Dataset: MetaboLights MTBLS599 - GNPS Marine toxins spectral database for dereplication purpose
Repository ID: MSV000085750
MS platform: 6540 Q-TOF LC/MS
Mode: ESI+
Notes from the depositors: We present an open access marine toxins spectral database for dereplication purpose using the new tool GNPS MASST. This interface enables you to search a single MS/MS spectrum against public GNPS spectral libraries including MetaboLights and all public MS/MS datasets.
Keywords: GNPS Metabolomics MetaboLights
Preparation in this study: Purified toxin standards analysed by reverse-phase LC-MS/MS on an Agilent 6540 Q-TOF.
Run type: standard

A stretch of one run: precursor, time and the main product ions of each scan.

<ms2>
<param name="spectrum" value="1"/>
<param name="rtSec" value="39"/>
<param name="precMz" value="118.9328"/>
<mz>62.928 64.927 65.038 67.054 75.043 77.038 79.054 81.069 84.081 89.059 91.053 93.069 109.064</mz>
<RelativeIntensity>100 37 4 4 3 12 7 7 4 5 5 4 3</RelativeIntensity>
</ms2>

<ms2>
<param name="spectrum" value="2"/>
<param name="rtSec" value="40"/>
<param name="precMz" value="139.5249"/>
<mz>62.928 64.927 65.037 67.054 69.033 69.069 72.935 73.027 75.043 77.038 79.053 81.068 87.043 89.059 91.054 105.069</mz>
<RelativeIntensity>100 40 7 5 3 5 3 4 3 11 10 4 3 3 9 4</RelativeIntensity>
</ms2>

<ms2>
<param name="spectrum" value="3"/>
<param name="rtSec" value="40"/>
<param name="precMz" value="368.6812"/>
<mz>62.929 64.927 65.038 67.053 77.037 79.053 80.049 81.069 84.080 89.059 91.053 105.068 158.963 164.141 174.935 216.121</mz>
<RelativeIntensity>100 41 6 9 13 9 4 5 3 8 9 4 20 4 3 4</RelativeIntensity>
</ms2>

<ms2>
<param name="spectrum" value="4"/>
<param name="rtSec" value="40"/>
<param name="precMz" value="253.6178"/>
<mz>62.928 64.926 64.977 65.038 67.053 73.027 75.044 77.038 79.054 81.070 84.081 87.043 89.058 91.053 105.066 158.962 164.142 216.121</mz>
<RelativeIntensity>100 45 5 5 7 3 5 13 8 8 4 4 4 8 3 27 6 4</RelativeIntensity>
</ms2>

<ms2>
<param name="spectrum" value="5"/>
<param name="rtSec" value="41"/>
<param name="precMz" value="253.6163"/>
<mz>62.928 64.926 65.038 67.054 73.027 77.038 79.053 81.069 89.059 91.053 93.068 95.085 97.064 105.069 158.963 164.143 174.938</mz>
<RelativeIntensity>100 41 4 8 3 16 7 5 5 9 3 3 3 5 19 3 3</RelativeIntensity>
</ms2>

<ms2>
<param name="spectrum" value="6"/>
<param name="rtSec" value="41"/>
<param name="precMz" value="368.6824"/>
<mz>62.929 64.927 64.977 65.038 67.053 69.069 72.936 73.027 77.038 79.053 81.069 84.080 87.043 89.060 91.054 95.085 105.069 158.963 164.143 174.937 190.910 216.122</mz>
<RelativeIntensity>100 42 5 6 6 3 5 4 16 5 5 4 4 4 7 3 4 24 7 3 3 3</RelativeIntensity>
</ms2>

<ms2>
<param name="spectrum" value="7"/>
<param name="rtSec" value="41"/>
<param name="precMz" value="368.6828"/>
<mz>62.928 64.926 64.976 65.038 67.053 69.069 73.027 77.037 79.054 81.070 88.074 91.054 93.068 95.084 99.044 109.063 158.963 164.144 174.937</mz>
<RelativeIntensity>100 41 3 5 11 5 6 15 7 6 3 10 4 6 3 3 23 5 5</RelativeIntensity>
</ms2>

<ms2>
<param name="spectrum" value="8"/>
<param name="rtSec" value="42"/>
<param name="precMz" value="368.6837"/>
<mz>62.928 64.926 65.037 67.053 71.048 72.937 73.027 74.933 75.043 77.038 79.053 81.069 84.080 88.075 89.059 91.053 93.069 105.068 107.048 158.963 164.142 174.937</mz>
<RelativeIntensity>100 43 8 8 4 5 4 3 6 18 8 6 4 4 6 13 5 3 3 22 4 7</RelativeIntensity>
</ms2>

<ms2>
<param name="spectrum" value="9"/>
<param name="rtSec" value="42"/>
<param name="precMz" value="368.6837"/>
<mz>62.929 64.927 64.977 65.038 67.054 69.070 72.937 73.028 75.043 77.037 79.054 81.069 87.043 89.059 91.053 93.069 95.084 99.042 105.068 158.963 164.142 174.935</mz>
<RelativeIntensity>100 48 6 4 8 5 5 3 4 9 10 6 4 7 6 4 4 4 4 22 7 4</RelativeIntensity>
</ms2>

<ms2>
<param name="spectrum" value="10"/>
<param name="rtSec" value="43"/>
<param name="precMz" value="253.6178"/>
<mz>62.928 64.926 64.977 65.038 67.053 68.996 70.064 71.929 73.028 75.044 77.038 79.053 81.069 84.080 87.043 88.075 89.058 91.054 93.069 105.068 158.963 164.142</mz>
<RelativeIntensity>100 49 4 5 8 3 4 3 4 5 13 9 7 6 3 4 5 8 3 5 25 8</RelativeIntensity>
</ms2>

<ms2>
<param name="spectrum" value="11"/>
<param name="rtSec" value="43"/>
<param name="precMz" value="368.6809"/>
<mz>62.928 64.927 64.976 65.038 67.054 72.936 73.027 75.044 77.038 79.054 81.069 89.058 91.053 158.963 164.143 174.937</mz>
<RelativeIntensity>100 39 3 4 7 4 3 4 12 7 6 4 5 17 7 4</RelativeIntensity>
</ms2>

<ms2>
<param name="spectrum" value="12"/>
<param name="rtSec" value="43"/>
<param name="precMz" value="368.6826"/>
<mz>62.929 64.926 65.037 67.053 73.028 75.042 77.038 79.053 81.069 89.059 91.053 95.083 105.068 158.963 164.141 174.935</mz>
<RelativeIntensity>100 42 6 8 4 4 16 7 6 5 6 3 4 20 4 4</RelativeIntensity>
</ms2>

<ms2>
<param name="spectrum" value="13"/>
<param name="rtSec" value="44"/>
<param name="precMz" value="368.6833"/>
<mz>62.928 64.926 64.976 65.038 67.053 69.070 73.028 77.038 79.053 81.069 84.959 87.043 88.075 89.059 91.053 93.069 95.083 105.070 158.962 164.143 174.937 190.910</mz>
<RelativeIntensity>100 46 7 6 7 4 5 17 6 5 5 3 5 6 8 4 4 5 29 7 7 5</RelativeIntensity>
</ms2>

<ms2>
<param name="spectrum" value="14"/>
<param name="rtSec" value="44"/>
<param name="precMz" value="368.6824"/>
<mz>62.928 64.926 64.977 65.037 67.054 69.069 72.936 73.028 75.044 77.038 79.053 80.054 81.069 87.043 88.076 89.059 91.053 95.085 158.962 164.142 174.936 190.910</mz>
<RelativeIntensity>100 43 5 5 9 4 5 5 7 16 10 3 3 4 4 3 10 3 24 6 5 4</RelativeIntensity>
</ms2>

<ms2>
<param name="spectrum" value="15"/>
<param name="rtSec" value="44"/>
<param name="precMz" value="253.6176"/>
<mz>62.929 64.927 64.977 65.038 67.054 69.069 70.065 72.936 75.043 77.038 79.054 81.070 88.075 89.059 91.053 95.085 105.069 158.962 164.142 174.938 190.910</mz>
<RelativeIntensity>100 43 3 6 6 5 4 3 4 16 7 7 4 5 9 4 4 21 7 5 3</RelativeIntensity>
</ms2>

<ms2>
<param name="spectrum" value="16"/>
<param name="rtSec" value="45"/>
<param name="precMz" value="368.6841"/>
<mz>62.928 64.926 64.976 65.037 67.054 72.936 73.028 75.044 77.038 79.054 81.069 87.043 89.059 91.053 115.054 123.079 158.963 164.142 174.938 190.912</mz>
<RelativeIntensity>100 36 5 6 5 3 3 4 12 6 5 3 4 10 3 4 21 7 5 4</RelativeIntensity>
</ms2>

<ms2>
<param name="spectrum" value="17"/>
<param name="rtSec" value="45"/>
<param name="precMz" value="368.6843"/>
<mz>62.928 64.927 64.977 65.038 67.053 69.069 72.936 77.038 79.053 81.070 84.080 84.960 87.043 91.053 93.068 95.084 158.963 164.142 174.937 190.911</mz>
<RelativeIntensity>100 41 5 6 8 5 3 16 8 6 5 4 3 10 3 5 26 6 6 4</RelativeIntensity>
</ms2>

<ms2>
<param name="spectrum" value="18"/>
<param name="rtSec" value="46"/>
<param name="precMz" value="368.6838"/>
<mz>62.929 64.927 65.037 67.054 72.936 73.027 74.931 75.043 77.038 79.053 81.069 84.080 87.043 88.075 89.059 91.053 105.069 107.048 158.963 164.141 174.936 190.911</mz>
<RelativeIntensity>100 41 9 6 5 4 4 5 12 5 7 5 5 4 5 9 3 4 32 6 7 4</RelativeIntensity>
</ms2>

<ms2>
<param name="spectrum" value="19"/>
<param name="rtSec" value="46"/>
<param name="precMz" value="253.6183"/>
<mz>62.928 64.926 64.978 65.038 67.054 69.069 71.929 73.028 75.043 77.038 79.054 81.069 88.075 89.060 91.054 93.068 95.085 107.048 158.963 164.142 174.938 190.910</mz>
<RelativeIntensity>100 43 4 8 7 5 4 3 3 22 5 7 4 3 8 4 5 4 23 7 7 4</RelativeIntensity>
</ms2>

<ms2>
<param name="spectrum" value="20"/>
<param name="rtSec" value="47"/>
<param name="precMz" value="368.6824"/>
<mz>62.928 64.926 64.976 65.037 67.054 70.063 71.929 73.028 75.043 77.037 79.054 81.069 84.080 87.042 89.060 91.053 107.047 158.963 159.065 164.143 174.937 190.910</mz>
<RelativeIntensity>100 40 4 5 11 3 4 5 5 17 11 7 3 4 4 8 3 25 4 6 4 4</RelativeIntensity>
</ms2>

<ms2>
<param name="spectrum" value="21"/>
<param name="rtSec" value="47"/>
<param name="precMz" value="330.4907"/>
<mz>62.928 64.927 65.038 67.053 69.069 72.936 75.044 77.038 79.053 81.070 84.080 89.059 91.054 93.069 105.068 107.048 158.962 164.143 174.937 190.910</mz>
<RelativeIntensity>100 40 6 8 3 3 4 10 7 6 4 4 10 4 5 4 26 6 5 5</RelativeIntensity>
</ms2>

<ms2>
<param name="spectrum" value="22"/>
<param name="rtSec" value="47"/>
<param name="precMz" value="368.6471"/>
<mz>62.922 64.920 64.970 65.031 67.047 71.041 74.925 77.030 79.046 81.060 84.072 89.050 91.045 95.075 107.074 123.067 158.947 164.127 174.920 190.893</mz>
<RelativeIntensity>100 38 5 4 8 3 3 14 8 5 3 4 11 3 4 4 27 5 6 4</RelativeIntensity>
</ms2>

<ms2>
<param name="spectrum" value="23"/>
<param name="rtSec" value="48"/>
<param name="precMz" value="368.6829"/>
<mz>62.929 64.926 64.977 65.038 67.053 69.069 72.936 73.027 75.043 77.038 79.053 80.048 81.070 87.043 89.059 91.053 105.068 107.049 158.962 164.141 174.936 190.911</mz>
<RelativeIntensity>100 42 6 6 8 5 4 5 5 15 12 4 7 4 5 9 4 5 22 9 4 4</RelativeIntensity>
</ms2>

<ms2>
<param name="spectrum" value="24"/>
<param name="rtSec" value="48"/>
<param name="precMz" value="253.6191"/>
<mz>62.928 64.927 64.977 65.038 67.053 69.069 72.936 73.028 74.931 75.044 77.038 79.054 81.069 84.081 89.060 91.054 97.064 107.048 158.963 164.141 174.936</mz>
<RelativeIntensity>100 50 4 4 10 4 4 4 4 10 19 10 6 4 7 9 3 3 23 10 5</RelativeIntensity>
</ms2>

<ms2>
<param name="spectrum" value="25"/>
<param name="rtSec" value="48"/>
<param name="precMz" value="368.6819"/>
<mz>62.929 64.927 64.977 65.037 67.054 67.933 71.048 72.936 73.027 74.932 75.042 77.038 79.053 81.069 91.054 99.044 123.079 158.963 164.142 174.938 190.910</mz>
<RelativeIntensity>100 42 5 5 5 3 3 3 4 4 4 18 6 6 9 4 3 28 9 4 4</RelativeIntensity>
</ms2>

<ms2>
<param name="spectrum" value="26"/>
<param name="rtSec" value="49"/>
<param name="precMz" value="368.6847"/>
<mz>62.928 64.926 64.977 65.038 67.054 69.033 72.935 73.028 75.044 77.038 79.053 81.069 88.075 89.059 91.053 97.063 107.085 123.083 158.964 164.141 174.937</mz>
<RelativeIntensity>100 40 3 5 7 3 3 3 3 15 9 6 3 3 7 4 4 3 30 8 6</RelativeIntensity>
</ms2>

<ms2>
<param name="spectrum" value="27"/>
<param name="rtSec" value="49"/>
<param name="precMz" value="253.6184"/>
<mz>62.929 64.927 64.976 65.038 67.053 69.070 71.048 72.937 73.027 75.044 77.038 79.054 81.069 87.042 88.076 91.054 93.069 97.064 158.963 164.142 174.935</mz>
<RelativeIntensity>100 37 6 4 8 5 3 4 3 5 16 6 5 3 3 7 5 3 36 9 5</RelativeIntensity>
</ms2>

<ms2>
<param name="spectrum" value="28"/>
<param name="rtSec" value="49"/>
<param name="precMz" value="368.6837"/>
<mz>62.928 64.927 64.977 65.038 67.054 69.069 73.028 74.933 75.044 77.038 79.054 81.069 87.043 88.074 91.053 93.070 105.069 107.085 119.085 158.964 164.143 174.938</mz>
<RelativeIntensity>100 32 4 7 8 5 3 3 5 17 9 6 3 5 7 5 6 4 5 24 8 5</RelativeIntensity>
</ms2>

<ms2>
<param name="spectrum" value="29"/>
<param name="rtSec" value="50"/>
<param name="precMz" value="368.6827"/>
<mz>62.929 64.926 64.977 65.037 67.054 69.070 72.936 75.043 77.038 79.053 81.069 87.043 88.075 89.060 91.054 93.068 95.085 123.081 158.962 164.143 174.938 190.910</mz>
<RelativeIntensity>100 50 6 8 7 6 3 6 16 8 6 3 5 5 8 4 4 3 33 16 8 4</RelativeIntensity>
</ms2>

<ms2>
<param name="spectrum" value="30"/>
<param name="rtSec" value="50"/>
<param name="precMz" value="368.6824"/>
<mz>62.929 64.926 64.976 65.038 67.053 73.027 75.043 77.038 79.054 81.069 83.050 88.075 89.059 91.054 93.069 95.084 105.068 115.053 158.963 164.143 174.936</mz>
<RelativeIntensity>100 42 5 5 10 5 5 17 8 4 4 5 3 6 3 5 3 3 23 8 4</RelativeIntensity>
</ms2>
